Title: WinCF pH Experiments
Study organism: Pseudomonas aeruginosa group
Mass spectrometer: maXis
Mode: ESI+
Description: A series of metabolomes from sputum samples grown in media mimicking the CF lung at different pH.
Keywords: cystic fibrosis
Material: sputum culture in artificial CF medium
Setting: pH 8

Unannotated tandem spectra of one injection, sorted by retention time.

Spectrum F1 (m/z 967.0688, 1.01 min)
114.891 [0.109]  301.144 [0.102]  406.124 [0.083]  498.796 [0.085]  589.968 [0.087]  663.896 [0.083]
705.049 [0.113]  723.772 [0.132]  920.951 [0.093]  922.013 [1.000]  922.146 [0.100]  923.001 [0.260]
923.094 [0.089]  965.255 [0.122]

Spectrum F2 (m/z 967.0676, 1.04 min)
212.090 [0.149]  465.082 [0.125]  571.169 [0.101]  596.169 [0.123]  815.279 [0.130]  843.934 [0.103]
872.003 [0.118]  872.655 [0.137]  921.748 [0.094]  921.844 [0.096]  922.013 [1.000]  923.002 [0.214]
924.005 [0.103]  933.760 [0.096]

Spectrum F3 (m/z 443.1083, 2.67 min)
112.050 [0.130]  135.025 [0.130]  136.006 [0.159]  136.061 [0.481]  136.084 [0.140]  137.063 [0.178]
152.056 [1.000]  153.060 [0.145]  156.077 [0.161]  162.074 [0.130]  207.088 [0.180]  216.084 [0.355]
262.890 [0.147]  366.189 [0.152]

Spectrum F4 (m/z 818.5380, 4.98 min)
353.146 [0.152]  353.233 [0.090]  438.280 [0.094]  449.299 [0.080]  451.313 [0.082]  486.290 [0.099]
488.298 [1.000]  489.244 [0.083]  489.302 [0.140]  490.472 [0.082]  504.772 [0.103]  597.184 [0.082]
674.149 [0.083]  723.125 [0.082]

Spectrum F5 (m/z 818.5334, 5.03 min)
76.015 [0.128]  143.852 [0.098]  281.209 [0.098]  351.213 [0.098]  353.232 [0.185]  431.296 [0.103]
488.296 [1.000]  489.299 [0.259]  489.359 [0.101]  490.309 [0.165]  497.266 [0.123]  504.264 [0.126]
506.313 [0.115]  510.281 [0.146]

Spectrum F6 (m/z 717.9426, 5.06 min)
337.250 [0.235]  412.282 [1.000]  413.286 [0.156]  430.295 [0.724]  431.295 [0.167]  448.301 [0.192]
449.309 [0.178]  466.316 [0.224]  467.319 [0.170]  485.290 [0.168]  485.788 [0.192]  488.297 [0.403]
504.262 [0.650]  522.281 [0.131]

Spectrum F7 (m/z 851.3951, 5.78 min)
119.090 [0.127]  142.933 [0.105]  276.928 [0.100]  293.174 [0.140]  294.850 [0.100]  392.871 [0.111]
437.191 [1.000]  438.197 [0.310]  440.922 [0.111]  540.813 [0.102]  552.381 [0.105]  579.628 [0.120]
599.834 [0.116]  809.025 [0.153]

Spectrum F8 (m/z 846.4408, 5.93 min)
119.086 [0.400]  120.088 [0.073]  135.078 [0.223]  222.236 [0.072]  281.137 [0.219]  282.148 [0.161]
295.117 [0.173]  298.958 [0.086]  415.211 [1.000]  416.210 [0.252]  417.222 [0.084]  432.232 [0.092]
433.242 [0.110]  437.193 [0.184]

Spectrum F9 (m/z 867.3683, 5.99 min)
197.111 [0.070]  225.025 [0.066]  398.017 [0.065]  409.175 [0.064]  436.118 [0.062]  437.193 [0.273]
453.169 [1.000]  453.275 [0.070]  454.170 [0.376]  455.162 [0.190]  456.172 [0.073]  465.893 [0.067]
572.776 [0.065]  622.051 [0.067]

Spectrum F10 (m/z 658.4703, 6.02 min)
83.084 [0.094]  108.052 [0.110]  244.262 [1.000]  245.269 [0.149]  246.272 [0.072]  267.204 [0.081]
319.184 [0.077]  373.229 [0.077]  394.831 [0.080]  437.194 [0.339]  438.193 [0.081]  453.152 [0.085]
495.083 [0.085]  514.240 [0.074]

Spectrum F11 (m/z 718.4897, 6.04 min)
124.090 [0.102]  129.052 [0.079]  195.868 [0.076]  204.073 [0.074]  263.761 [0.072]  291.800 [0.075]
304.283 [1.000]  304.331 [0.078]  305.290 [0.402]  306.289 [0.101]  437.195 [0.467]  438.196 [0.192]
439.192 [0.117]  579.561 [0.087]

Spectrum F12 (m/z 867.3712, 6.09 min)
437.193 [0.115]  453.168 [1.000]  454.171 [0.206]  455.170 [0.093]

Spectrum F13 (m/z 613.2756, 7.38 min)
133.083 [0.088]  301.140 [0.494]  302.146 [0.111]  313.141 [0.101]  333.237 [0.142]  335.125 [1.000]
335.216 [0.146]  335.256 [0.135]  336.128 [0.330]  337.204 [0.108]  369.215 [0.088]  385.264 [0.082]
425.753 [0.089]  611.351 [0.160]

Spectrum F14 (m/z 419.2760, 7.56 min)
102.053 [0.059]  136.087 [0.052]  147.114 [0.103]  184.071 [0.087]  215.141 [0.071]  223.053 [0.058]
224.057 [0.057]  241.063 [0.100]  279.113 [0.091]  293.132 [0.096]  368.113 [0.054]  385.268 [0.053]
417.155 [0.082]  419.276 [1.000]

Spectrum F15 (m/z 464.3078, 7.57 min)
133.083 [0.472]  209.004 [0.285]  212.023 [0.350]  231.113 [0.341]  267.142 [0.318]  284.033 [0.308]
288.165 [0.332]  337.153 [0.407]  345.205 [0.290]  391.135 [0.332]  398.252 [0.327]  427.268 [0.285]
436.256 [0.266]  464.303 [1.000]

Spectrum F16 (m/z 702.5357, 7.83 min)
77.039 [0.167]  98.988 [0.171]  133.084 [0.576]  134.088 [0.133]  152.969 [0.132]  177.109 [0.350]
184.071 [1.000]  191.109 [0.133]  223.159 [0.118]  459.283 [0.150]  503.304 [0.414]  504.310 [0.219]
605.562 [0.169]  702.538 [0.314]

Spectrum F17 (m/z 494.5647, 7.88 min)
99.124 [0.094]  121.134 [0.098]  147.074 [0.119]  166.164 [0.098]  193.129 [0.109]  199.089 [0.111]
218.213 [0.091]  226.025 [0.098]  242.280 [0.098]  327.186 [0.091]  391.811 [0.114]  437.834 [0.088]
462.001 [0.098]  494.561 [1.000]

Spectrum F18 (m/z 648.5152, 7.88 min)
89.058 [0.139]  140.068 [0.130]  184.074 [1.000]  304.258 [0.477]  321.243 [0.265]  335.259 [0.193]
347.217 [0.212]  347.281 [0.134]  349.175 [0.263]  349.228 [0.255]  350.269 [0.780]  351.270 [0.291]
586.400 [0.141]  587.339 [0.161]

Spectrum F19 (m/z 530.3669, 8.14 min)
121.061 [0.231]  154.922 [0.231]  176.989 [0.284]  177.108 [0.180]  205.074 [0.189]  231.081 [0.183]
247.166 [0.201]  247.201 [0.237]  262.136 [0.180]  279.159 [0.257]  369.340 [0.388]  471.287 [0.399]
489.292 [1.000]  490.307 [0.243]

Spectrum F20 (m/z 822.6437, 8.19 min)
86.099 [0.218]  104.106 [0.162]  184.073 [0.461]  185.074 [0.301]  186.072 [0.528]  204.089 [0.340]
237.787 [0.176]  283.015 [0.171]  447.134 [0.167]  593.905 [0.199]  628.606 [0.192]  632.635 [0.183]
646.604 [0.208]  822.637 [1.000]

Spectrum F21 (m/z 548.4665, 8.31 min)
104.105 [0.169]  126.052 [0.162]  184.075 [0.200]  219.173 [0.986]  240.961 [0.183]  270.278 [1.000]
270.310 [0.220]  271.280 [0.501]  277.143 [0.169]  288.289 [0.204]  291.234 [0.167]  413.088 [0.165]
455.133 [0.176]  548.465 [0.800]

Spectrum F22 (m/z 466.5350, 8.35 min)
120.082 [0.084]  131.002 [0.088]  131.084 [0.110]  142.039 [0.096]  150.108 [0.089]  220.120 [0.089]
223.227 [0.100]  242.281 [0.088]  272.291 [0.088]  322.347 [0.084]  350.268 [0.086]  396.208 [0.132]
407.352 [0.092]  466.530 [1.000]

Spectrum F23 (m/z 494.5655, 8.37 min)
82.069 [0.086]  97.098 [0.078]  117.112 [0.080]  121.066 [0.063]  140.068 [0.117]  157.149 [0.068]
191.181 [0.070]  264.107 [0.064]  270.313 [0.101]  314.173 [0.065]  329.185 [0.060]  330.297 [0.060]
359.340 [0.062]  494.566 [1.000]

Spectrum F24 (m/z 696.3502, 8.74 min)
184.074 [0.187]  337.029 [0.066]  393.082 [0.087]  525.186 [0.079]  552.538 [0.084]  553.528 [0.116]
581.245 [0.442]  582.251 [0.320]  583.245 [0.089]  637.303 [0.646]  638.309 [0.174]  640.328 [0.062]
659.287 [1.000]  660.288 [0.144]

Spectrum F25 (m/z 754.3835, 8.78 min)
98.982 [0.047]  104.109 [0.055]  117.103 [0.041]  118.085 [0.180]  124.993 [0.047]  184.072 [1.000]
185.076 [0.140]  224.134 [0.042]  273.075 [0.042]  336.300 [0.043]  581.231 [0.085]  637.307 [0.076]
638.295 [0.050]  752.509 [0.055]

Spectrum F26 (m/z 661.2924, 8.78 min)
95.089 [0.066]  111.115 [0.072]  135.120 [0.071]  264.266 [0.153]  265.270 [0.085]  347.220 [0.096]
375.279 [0.071]  502.500 [0.146]  520.507 [0.393]  520.560 [0.069]  521.514 [0.092]  523.467 [0.068]
659.289 [1.000]  661.291 [0.071]

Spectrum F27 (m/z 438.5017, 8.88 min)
101.069 [0.110]  149.092 [0.105]  155.120 [0.112]  160.124 [0.112]  169.134 [0.125]  173.092 [0.124]
184.084 [0.132]  262.964 [0.109]  307.229 [0.114]  325.309 [0.099]  326.305 [0.244]  338.271 [0.097]
393.312 [0.100]  438.505 [1.000]

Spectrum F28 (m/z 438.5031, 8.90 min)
81.069 [0.099]  121.064 [0.087]  135.120 [0.100]  137.138 [0.106]  145.147 [0.083]  147.079 [0.096]
153.094 [0.106]  242.225 [0.092]  325.319 [0.087]  326.303 [0.129]  376.285 [0.089]  394.334 [0.099]
436.390 [0.091]  438.504 [1.000]

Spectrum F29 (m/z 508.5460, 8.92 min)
87.042 [0.051]  99.854 [0.056]  109.096 [0.056]  118.080 [0.053]  124.082 [0.058]  142.101 [0.055]
151.116 [0.059]  279.159 [0.052]  284.297 [0.091]  286.766 [0.053]  465.315 [0.057]  492.555 [0.089]
506.473 [0.057]  508.545 [1.000]

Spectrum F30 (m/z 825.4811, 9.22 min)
184.072 [1.000]  206.054 [0.134]  206.091 [0.114]  293.177 [0.117]  305.982 [0.632]  306.980 [0.253]
494.573 [0.120]  500.329 [0.128]  551.494 [0.150]  687.629 [0.136]  688.636 [0.215]  725.565 [0.150]
822.642 [0.173]  825.483 [0.164]

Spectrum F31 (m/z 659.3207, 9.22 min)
84.084 [0.094]  125.140 [0.097]  131.020 [0.097]  172.104 [0.105]  193.193 [0.099]  257.012 [0.108]
264.271 [0.155]  280.260 [0.148]  299.255 [0.104]  305.211 [0.148]  330.185 [0.099]  356.220 [0.125]
398.367 [0.114]  659.325 [1.000]

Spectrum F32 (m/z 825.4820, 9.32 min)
104.105 [0.192]  138.061 [0.092]  162.953 [0.093]  184.072 [1.000]  305.982 [0.616]  306.976 [0.144]
433.346 [0.111]  447.370 [0.091]  511.575 [0.091]  565.542 [0.092]  726.552 [0.134]  822.638 [0.136]
823.658 [0.147]  825.487 [0.295]

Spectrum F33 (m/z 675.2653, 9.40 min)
184.075 [0.137]  359.258 [0.061]  407.142 [0.408]  408.146 [0.152]  409.139 [0.067]  473.753 [0.061]
543.158 [0.089]  597.224 [0.084]  599.220 [0.077]  600.226 [0.067]  653.280 [0.061]  654.288 [0.071]
655.284 [0.175]  675.264 [1.000]

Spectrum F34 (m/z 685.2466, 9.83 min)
95.084 [0.053]  122.105 [0.049]  137.091 [0.048]  233.980 [0.053]  325.267 [0.126]  339.294 [0.053]
351.089 [0.063]  399.323 [0.050]  519.391 [0.054]  529.780 [0.049]  645.308 [0.174]  646.312 [0.051]
683.354 [0.059]  685.245 [1.000]

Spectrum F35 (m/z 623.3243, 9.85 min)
115.082 [0.673]  117.010 [0.604]  215.087 [0.445]  223.053 [0.678]  271.202 [0.990]  279.113 [0.579]
335.171 [0.319]  361.096 [0.497]  417.153 [0.770]  453.121 [0.683]  509.183 [1.000]  510.190 [0.516]
565.244 [0.597]  621.320 [0.395]

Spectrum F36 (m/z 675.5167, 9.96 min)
124.088 [0.108]  182.076 [0.156]  184.070 [0.133]  225.132 [0.124]  279.159 [0.113]  286.310 [0.169]
287.309 [0.111]  292.292 [0.111]  438.513 [0.120]  449.403 [0.115]  509.179 [0.149]  537.486 [0.151]
672.514 [0.140]  675.515 [1.000]

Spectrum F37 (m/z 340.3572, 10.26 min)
82.074 [0.125]  88.074 [0.117]  93.066 [0.123]  100.074 [0.264]  101.069 [0.125]  107.059 [0.111]
187.112 [0.113]  201.150 [0.137]  216.115 [0.121]  259.943 [0.141]  269.186 [0.111]  275.165 [0.129]
298.308 [0.107]  340.357 [1.000]

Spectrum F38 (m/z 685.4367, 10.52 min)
97.102 [0.084]  124.083 [0.110]  127.129 [0.086]  165.115 [0.110]  229.144 [0.081]  247.241 [0.092]
281.249 [0.117]  283.929 [0.078]  294.247 [0.093]  313.285 [0.096]  429.374 [0.082]  496.271 [0.084]
683.449 [0.079]  685.436 [1.000]

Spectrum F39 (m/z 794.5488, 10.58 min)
86.098 [0.182]  132.101 [0.431]  184.071 [0.357]  325.122 [0.170]  551.342 [0.368]  552.339 [0.319]
607.387 [0.765]  608.398 [0.354]  651.538 [0.259]  652.543 [0.187]  655.554 [0.161]  663.448 [1.000]
664.458 [0.541]  727.606 [0.168]

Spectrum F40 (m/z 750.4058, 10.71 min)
184.071 [0.431]  185.078 [0.180]  341.308 [0.117]  495.266 [0.146]  551.333 [0.289]  605.548 [0.308]
606.550 [0.122]  607.390 [0.242]  607.543 [0.202]  608.404 [0.255]  663.452 [0.142]  709.377 [1.000]
710.384 [0.698]  711.375 [0.339]

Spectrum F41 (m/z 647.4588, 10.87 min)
169.108 [0.171]  227.129 [0.198]  253.082 [0.160]  264.266 [0.730]  282.287 [0.317]  285.247 [0.204]
286.251 [0.174]  286.295 [0.201]  347.181 [0.289]  366.265 [0.171]  442.298 [0.198]  455.190 [0.171]
644.607 [0.176]  647.459 [1.000]

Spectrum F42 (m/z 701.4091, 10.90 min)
86.091 [0.127]  93.068 [0.129]  127.147 [0.131]  165.166 [0.125]  176.065 [0.131]  184.072 [1.000]
252.268 [0.239]  264.271 [0.193]  266.284 [0.168]  325.275 [0.206]  453.414 [0.129]  661.568 [0.136]
663.454 [0.135]  701.409 [0.465]

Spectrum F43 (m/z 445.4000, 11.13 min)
93.066 [0.667]  95.046 [0.899]  97.063 [0.722]  149.023 [0.877]  156.139 [0.711]  184.118 [1.000]
191.104 [0.688]  205.156 [0.711]  264.262 [0.667]  310.222 [0.667]  401.200 [0.688]  436.982 [0.866]
443.391 [0.844]  443.439 [0.700]

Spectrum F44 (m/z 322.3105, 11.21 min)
91.062 [0.069]  95.081 [0.134]  109.061 [0.063]  110.035 [0.069]  110.063 [0.143]  113.096 [0.064]
123.080 [0.078]  124.073 [0.071]  150.840 [0.066]  174.098 [0.077]  189.194 [0.081]  222.186 [0.062]
320.169 [0.085]  322.311 [1.000]

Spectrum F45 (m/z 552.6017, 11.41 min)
167.077 [0.149]  226.254 [0.259]  254.281 [0.212]  266.280 [0.164]  268.292 [0.160]  270.278 [0.176]
270.316 [0.344]  282.313 [0.245]  284.290 [0.160]  311.293 [0.176]  534.562 [0.374]  535.565 [0.230]
550.577 [0.149]  550.624 [1.000]

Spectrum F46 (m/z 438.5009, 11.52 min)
123.113 [0.097]  161.131 [0.095]  176.049 [0.099]  186.219 [0.097]  268.290 [0.114]  284.292 [0.164]
312.304 [0.105]  319.306 [0.114]  377.345 [0.097]  419.341 [0.100]  423.422 [0.105]  436.267 [0.099]
436.391 [0.117]  438.502 [1.000]

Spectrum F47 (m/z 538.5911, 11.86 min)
150.047 [0.219]  254.284 [0.237]  263.264 [0.199]  264.270 [0.189]  281.048 [0.197]  282.313 [0.340]
299.061 [0.264]  300.067 [0.201]  458.303 [0.173]  492.552 [0.306]  521.587 [0.175]  536.568 [0.185]
536.607 [0.318]  538.591 [1.000]

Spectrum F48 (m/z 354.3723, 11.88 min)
91.048 [0.108]  97.088 [0.119]  107.055 [0.106]  107.083 [0.119]  125.006 [0.129]  148.089 [0.132]
149.097 [0.110]  187.118 [0.117]  213.139 [0.123]  257.191 [0.112]  284.296 [0.153]  310.312 [0.114]
336.356 [0.153]  354.375 [1.000]

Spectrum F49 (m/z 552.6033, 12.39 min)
101.090 [0.181]  108.086 [0.236]  135.111 [0.229]  254.284 [0.323]  255.295 [0.193]  267.283 [0.202]
270.277 [0.206]  282.311 [0.589]  508.545 [0.626]  509.551 [0.417]  534.553 [0.229]  535.568 [0.245]
550.626 [1.000]  552.611 [0.362]

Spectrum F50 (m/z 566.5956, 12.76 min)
86.097 [0.131]  100.084 [0.141]  103.075 [0.125]  153.099 [0.131]  264.270 [0.159]  269.300 [0.129]
282.316 [0.197]  403.412 [0.127]  511.567 [0.176]  522.555 [0.197]  549.515 [0.169]  564.519 [0.197]
564.601 [1.000]  566.602 [0.172]

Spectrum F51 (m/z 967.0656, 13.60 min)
86.093 [0.064]  248.897 [0.067]  303.158 [0.077]  386.803 [0.076]  582.354 [0.072]  726.882 [0.119]
735.089 [0.067]  783.659 [0.076]  801.280 [0.076]  845.245 [0.091]  922.006 [1.000]  922.128 [0.068]
923.013 [0.285]  946.370 [0.078]
